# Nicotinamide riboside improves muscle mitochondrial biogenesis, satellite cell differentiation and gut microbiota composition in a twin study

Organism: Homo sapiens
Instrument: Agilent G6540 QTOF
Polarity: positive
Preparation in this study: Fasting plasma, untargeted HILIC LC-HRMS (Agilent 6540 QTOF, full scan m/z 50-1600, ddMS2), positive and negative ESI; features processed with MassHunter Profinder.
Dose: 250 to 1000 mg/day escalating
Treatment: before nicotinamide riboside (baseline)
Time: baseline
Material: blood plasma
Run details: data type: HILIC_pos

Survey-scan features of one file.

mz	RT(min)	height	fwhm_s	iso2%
615.491	2.02	6.0e2	10	-
237.234	2.02	5.4e2	15	-
346.128	2.02	4.5e2	6	-
710.207	2.02	4.3e2	46	-
469.393	2.03	1.0e3	14	-
336.315	2.03	9.5e2	35	-
601.267	2.03	7.2e2	7	-
309.298	2.03	5.2e2	31	-
1025.556	2.03	4.6e2	6	-
213.195	2.03	4.0e2	9	-
440.385	2.03	3.8e2	4	-
534.317	2.04	1.6e3	7	-
351.329	2.04	7.4e2	7	-
385.348	2.04	6.5e2	10	-
506.322	2.04	4.8e2	7	-
983.609	2.05	7.6e2	5	-
1005.591	2.05	7.1e2	4	-
312.157	2.05	6.9e2	13	-
672.288	2.05	6.4e2	3	-
188.128	2.05	4.7e2	7	-
128.070	2.05	4.5e2	3	-
156.113	2.05	4.3e2	10	-
288.179	2.05	4.2e2	4	-
312.326	2.06	1.1e3	21	-
122.054	2.06	8.7e2	14	-
259.105	2.06	7.4e2	4	-
391.286	2.06	5.7e2	7	-
520.274	2.06	5.5e2	4	-
272.234	2.06	4.2e2	16	-
352.322	2.06	3.8e2	8	-
961.623	2.07	7.4e2	4	-
266.222	2.07	7.3e2	5	-
339.288	2.07	4.3e2	6	-
310.166	2.08	1.4e3	6	-
301.139	2.08	8.4e2	4	-
266.225	2.08	7.2e2	12	-
155.118	2.08	6.5e2	3	-
243.206	2.08	6.0e2	20	-
544.334	2.08	5.3e2	6	-
289.292	2.08	5.0e2	26	-
540.244	2.08	3.9e2	4	-
130.050	2.09	2.0e3	4	-
959.609	2.09	9.1e2	4	-
112.050	2.09	8.5e2	4	-
180.102	2.09	8.5e2	4	-
981.592	2.09	8.2e2	6	-
248.091	2.09	8.1e2	4	-
322.282	2.09	5.4e2	6	-
334.307	2.09	4.4e2	8	-
247.107	2.09	4.0e2	4	-
551.211	2.10	1.5e3	2	-
148.043	2.10	7.6e2	4	-
140.070	2.10	7.3e2	6	-
152.100	2.10	4.6e2	7	-
518.264	2.11	7.7e2	5	-
428.383	2.11	6.0e2	20	-
195.148	2.11	5.6e2	10	-
462.298	2.11	4.1e2	4	-
702.541	2.11	3.8e2	4	-
174.114	2.12	1.6e3	4	-
126.067	2.12	1.2e3	4	-
199.130	2.12	7.1e2	18	-
308.295	2.13	1.9e3	84	-
440.380	2.13	5.8e2	5	-
115.087	2.13	5.1e2	11	-
469.311	2.13	4.6e2	6	-
257.223	2.13	4.5e2	11	-
656.313	2.13	4.4e2	2	-
408.330	2.13	4.1e2	5	-
195.185	2.13	4.1e2	3	-
659.512	2.13	3.9e2	4	-
384.347	2.14	1.4e3	29	-
468.309	2.14	8.7e2	6	-
90.935	2.14	5.4e2	15	-
213.143	2.14	5.2e2	6	-
148.111	2.14	5.0e2	18	-
365.348	2.14	4.3e2	5	-
522.259	2.15	1.4e3	10	-
274.164	2.15	8.7e2	5	-
565.567	2.15	7.5e2	42	-
567.184	2.15	6.8e2	4	-
337.274	2.15	6.6e2	5	-
759.569	2.15	5.7e2	9	-
577.208	2.15	5.3e2	4	-
237.233	2.15	4.1e2	5	-
185.163	2.15	4.0e2	12	-
372.276	2.15	3.8e2	9	-
977.561	2.16	1.8e3	4	-
516.248	2.16	1.5e3	5	-
285.298	2.16	1.0e3	10	-
166.073	2.16	8.2e2	4	-
999.544	2.16	6.7e2	2	-
498.320	2.16	5.1e2	4	-
398.375	2.16	4.9e2	9	-
377.327	2.17	1.3e3	28	-
385.351	2.17	5.5e2	6	-
277.198	2.17	5.1e2	20	-
538.232	2.17	4.7e2	4	-
333.144	2.17	4.2e2	4	-
289.295	2.17	4.1e2	6	-
408.182	2.17	4.0e2	6	-
697.336	2.18	1.3e3	6	-
357.688	2.18	6.9e2	5	-
144.102	2.18	4.8e2	9	-
931.576	2.19	1.1e3	4	-
246.189	2.19	6.5e2	3	-
226.178	2.19	6.0e2	8	-
953.563	2.19	6.0e2	4	-
525.376	2.19	4.4e2	4	-
131.162	2.19	4.1e2	6	-
251.185	2.19	3.9e2	11	-
378.324	2.20	7.0e2	12	-
230.139	2.20	6.8e2	4	-
196.144	2.20	4.7e2	4	-
245.187	2.21	2.0e3	4	-
492.248	2.21	7.4e2	4	-
359.123	2.21	6.5e2	5	-
119.089	2.21	6.1e2	9	-
210.160	2.21	4.8e2	8	-
340.350	2.21	3.9e2	9	-
436.280	2.21	3.9e2	4	-
318.181	2.22	7.0e2	5	-
117.102	2.23	6.0e2	7	-
213.144	2.23	4.5e2	9	-
498.258	2.24	1.1e3	6	-
224.073	2.24	5.2e2	4	-
280.238	2.24	4.8e2	23	-
136.052	2.24	4.1e2	5	-
271.092	2.25	1.2e3	2	-
382.375	2.25	6.3e2	10	-
319.286	2.25	4.5e2	14	-
156.113	2.25	3.9e2	3	-
425.362	2.26	8.0e2	3	-
239.148	2.26	6.3e2	8	-
200.139	2.26	5.4e2	4	-
213.197	2.26	4.8e2	15	-
159.066	2.26	4.6e2	5	-
290.284	2.26	4.5e2	15	-
142.098	2.26	4.4e2	12	-
288.290	2.27	1.8e3	88	-
344.227	2.27	4.0e2	5	-
452.277	2.28	2.1e3	4	-
90.091	2.28	6.5e2	4	-
299.139	2.28	6.5e2	6	-
474.258	2.29	7.0e2	6	-
659.514	2.29	4.6e2	13	-
296.150	2.30	1.1e3	4	-
109.076	2.30	8.7e2	4	-
141.103	2.30	4.1e2	7	-
302.194	2.31	5.0e2	3	-
675.675	2.31	4.9e2	27	-
703.539	2.31	3.7e2	8	-
227.175	2.32	1.2e3	24	-
168.123	2.32	7.8e2	11	-
466.300	2.32	6.9e2	3	-
169.131	2.32	3.7e2	5	-
116.082	2.33	1.8e3	4	-
628.499	2.33	7.0e2	38	-
285.297	2.34	8.6e2	4	-
226.184	2.34	6.7e2	8	-
382.379	2.34	5.2e2	7	-
210.159	2.35	5.1e2	4	-
59.060	2.35	3.9e2	14	-
336.310	2.36	9.8e2	9	-
253.128	2.36	5.7e2	4	-
158.963	2.36	5.5e2	14	-
157.170	2.36	4.7e2	9	-
283.176	2.36	3.8e2	8	-
484.303	2.37	5.5e2	5	-
193.142	2.37	5.4e2	20	-
364.305	2.37	4.2e2	10	-
250.146	2.38	1.2e3	3	-
234.222	2.38	6.9e2	10	-
325.201	2.38	5.5e2	15	-
372.272	2.38	5.3e2	29	-
185.166	2.38	4.8e2	4	-
319.286	2.38	4.7e2	6	-
422.348	2.38	4.4e2	26	-
257.221	2.39	6.2e2	13	-
150.127	2.39	4.3e2	20	-
408.333	2.39	3.7e2	7	-
229.195	2.40	6.0e2	9	-
213.196	2.40	4.8e2	4	-
155.082	2.40	4.7e2	5	-
107.070	2.40	4.5e2	6	-
226.159	2.41	1.5e3	34	-
541.449	2.41	6.2e2	27	-
162.127	2.41	4.8e2	22	-
306.278	2.41	3.8e2	10	-
156.106	2.42	7.5e2	4	-
702.538	2.42	5.8e2	13	-
256.173	2.42	4.1e2	9	-
782.573	2.42	4.1e2	4	-
336.318	2.43	9.0e2	10	-
155.118	2.43	4.8e2	9	-
279.162	2.43	4.2e2	8	-
614.484	2.44	1.6e3	154	-
312.157	2.44	5.9e2	13	-
388.257	2.44	4.3e2	9	-
304.131	2.45	4.2e2	4	-
242.222	2.46	7.6e2	23	-
365.346	2.46	5.7e2	15	-
158.068	2.46	5.0e2	11	-
288.228	2.46	3.9e2	6	-
326.145	2.47	1.0e3	2	-
358.093	2.47	7.4e2	23	-
600.469	2.48	1.1e3	18	-
239.150	2.48	8.3e2	19	-
172.097	2.48	5.5e2	9	-
688.517	2.48	5.1e2	35	-
120.102	2.48	4.8e2	3	-
806.568	2.48	4.1e2	16	-
272.231	2.49	6.7e2	16	-
381.339	2.49	6.1e2	13	-
210.162	2.49	3.9e2	14	-
158.117	2.50	1.3e3	4	-
210.159	2.50	5.5e2	15	-
139.050	2.50	5.0e2	18	-
170.130	2.50	4.5e2	2	-
208.136	2.50	4.5e2	5	-
251.184	2.51	5.1e2	4	-
158.963	2.51	4.7e2	6	-
206.191	2.51	4.5e2	9	-
212.144	2.52	1.3e3	52	-
488.295	2.52	7.0e2	4	-
237.231	2.52	5.9e2	23	-
702.533	2.52	5.9e2	6	-
266.221	2.52	5.1e2	5	-
448.304	2.52	4.7e2	7	-
440.384	2.53	5.4e2	11	-
213.196	2.53	4.9e2	6	-
157.170	2.53	4.8e2	22	-
364.307	2.53	4.7e2	7	-
430.293	2.53	4.6e2	3	-
378.327	2.54	6.2e2	12	-
181.133	2.54	5.4e2	24	-
746.564	2.54	3.9e2	11	-
174.122	2.54	3.8e2	5	-
260.150	2.55	1.2e3	4	-
347.316	2.55	5.1e2	18	-
518.323	2.55	4.6e2	13	-
679.519	2.55	4.2e2	3	-
266.174	2.55	4.1e2	7	-
277.078	2.55	3.8e2	5	-
122.081	2.56	1.4e3	11	-
114.127	2.56	7.4e2	4	-
644.494	2.56	6.7e2	57	-
114.091	2.56	5.4e2	25	-
229.196	2.56	4.0e2	5	-
226.180	2.58	7.7e2	7	-
172.133	2.58	5.2e2	6	-
312.154	2.58	5.0e2	9	-
760.587	2.58	4.9e2	9	-
315.088	2.58	4.5e2	10	-
214.181	2.58	3.7e2	3	-
259.014	2.59	1.3e3	5	-
279.170	2.59	1.2e3	4	-
520.340	2.59	8.9e2	12	-
382.380	2.59	8.7e2	8	-
386.124	2.59	6.9e2	10	-
213.143	2.59	5.0e2	7	-
334.137	2.59	4.8e2	20	-
190.050	2.60	1.7e3	4	-
359.126	2.60	8.5e2	7	-
330.096	2.60	5.1e2	10	-
288.089	2.60	5.1e2	9	-
152.100	2.60	4.5e2	4	-
199.129	2.61	7.3e2	18	-
302.200	2.61	5.4e2	6	-
193.143	2.61	5.1e2	17	-
406.329	2.61	4.7e2	15	-
760.581	2.61	4.5e2	40	-
675.677	2.61	4.1e2	6	-
453.399	2.62	1.0e3	17	-
250.179	2.62	5.5e2	4	-
158.067	2.62	4.9e2	4	-
312.326	2.63	8.3e2	10	-
203.066	2.64	7.5e2	7	-
239.149	2.64	7.4e2	10	-
628.501	2.64	6.8e2	15	-
359.124	2.64	6.4e2	20	-
484.408	2.64	5.6e2	6	-
659.514	2.64	4.6e2	11	-
396.358	2.64	4.5e2	21	-
330.102	2.64	4.4e2	6	-
280.238	2.64	4.1e2	6	-
150.127	2.64	3.7e2	6	-
226.129	2.65	5.1e2	4	-
759.571	2.65	4.6e2	7	-
782.567	2.65	4.4e2	13	-
240.169	2.65	3.9e2	6	-
450.318	2.65	3.8e2	5	-
209.102	2.66	1.1e3	5	-
266.221	2.66	6.7e2	5	-
146.117	2.66	6.1e2	6	-
309.298	2.66	5.2e2	13	-
148.112	2.66	4.5e2	6	-
398.371	2.66	4.0e2	16	-
195.149	2.67	5.1e2	11	-
428.384	2.67	5.0e2	35	-
222.112	2.67	4.8e2	7	-
364.341	2.68	1.6e3	65	-
243.288	2.68	9.7e2	7	-
497.425	2.68	8.0e2	24	-
237.234	2.69	6.2e2	12	-
494.810	2.69	5.7e2	2	-
158.963	2.69	4.8e2	9	-
454.373	2.69	4.5e2	10	-
174.124	2.69	3.7e2	6	-
299.137	2.70	7.5e2	6	-
90.935	2.70	5.2e2	21	-
192.139	2.71	1.4e3	6	-
257.223	2.71	5.7e2	11	-
218.140	2.71	4.8e2	9	-
524.365	2.72	4.4e2	7	-
251.156	2.72	4.4e2	9	-
363.310	2.73	8.0e2	15	-
702.535	2.73	5.9e2	43	-
192.102	2.73	5.4e2	7	-
119.089	2.73	4.7e2	10	-
542.434	2.73	3.9e2	20	-
707.490	2.74	6.7e2	20	-
226.183	2.75	7.2e2	6	-
158.066	2.75	4.1e2	6	-
222.112	2.76	4.1e2	5	-
252.209	2.76	3.9e2	9	-
227.210	2.76	3.8e2	6	-
410.345	2.76	3.7e2	9	-
377.327	2.77	1.2e3	33	-
181.132	2.77	6.8e2	5	-
708.497	2.77	5.3e2	15	-
378.325	2.78	6.4e2	7	-
557.446	2.78	6.0e2	41	-
391.342	2.78	5.9e2	16	-
195.188	2.78	5.0e2	5	-
318.192	2.79	1.0e3	4	-
333.300	2.79	8.4e2	24	-
234.223	2.79	6.6e2	10	-
454.375	2.79	3.9e2	9	-
710.207	2.79	3.9e2	37	-
313.330	2.79	3.7e2	7	-
391.285	2.80	8.0e2	48	-
158.965	2.80	7.8e2	8	-
364.198	2.80	3.9e2	5	-
469.394	2.81	8.0e2	10	-
758.570	2.81	5.8e2	20	-
290.284	2.81	4.9e2	15	-
651.533	2.81	4.3e2	5	-
933.542	2.81	3.9e2	5	-
158.117	2.82	1.5e3	6	-
625.519	2.82	8.3e2	7	-
173.129	2.82	5.8e2	3	-
213.142	2.82	4.8e2	6	-
146.118	2.82	3.7e2	6	-
105.954	2.83	1.8e3	24	-
266.222	2.83	7.3e2	3	-
565.568	2.83	6.4e2	22	-
262.252	2.83	5.6e2	48	-
197.128	2.83	3.7e2	3	-
167.074	2.84	1.9e3	5	-
276.196	2.84	1.1e3	32	-
887.564	2.84	9.6e2	5	-
333.297	2.84	7.5e2	6	-
319.284	2.84	5.2e2	10	-
213.195	2.84	5.0e2	10	-
312.325	2.85	1.1e3	15	-
931.528	2.85	8.0e2	6	-
282.280	2.85	7.9e2	6	-
351.329	2.85	7.3e2	42	-
139.050	2.85	5.9e2	4	-
172.097	2.85	5.7e2	6	-
255.207	2.85	4.6e2	4	-
257.220	2.85	4.3e2	8	-
708.500	2.85	4.2e2	7	-
208.172	2.85	3.9e2	10	-
384.348	2.86	1.4e3	50	-
145.985	2.86	7.5e2	14	-
150.127	2.86	4.2e2	4	-
381.340	2.87	6.7e2	10	-
538.540	2.87	4.8e2	21	-
408.332	2.87	4.2e2	6	-
556.442	2.88	1.8e3	88	-
623.500	2.88	6.0e2	6	-
180.103	2.88	4.6e2	8	-
185.165	2.88	4.0e2	5	-
364.306	2.89	6.5e2	16	-
76.075	2.89	5.4e2	7	-
907.530	2.89	5.1e2	11	-
125.091	2.89	4.9e2	5	-
280.236	2.89	3.7e2	8	-
175.145	2.90	5.7e2	5	-
283.175	2.90	4.2e2	5	-
675.675	2.90	4.0e2	28	-
584.473	2.91	1.2e3	111	-
227.175	2.91	1.0e3	5	-
659.511	2.91	4.6e2	26	-
378.327	2.92	6.7e2	5	-
266.226	2.92	6.0e2	5	-
214.181	2.92	4.5e2	14	-
195.151	2.92	3.9e2	10	-
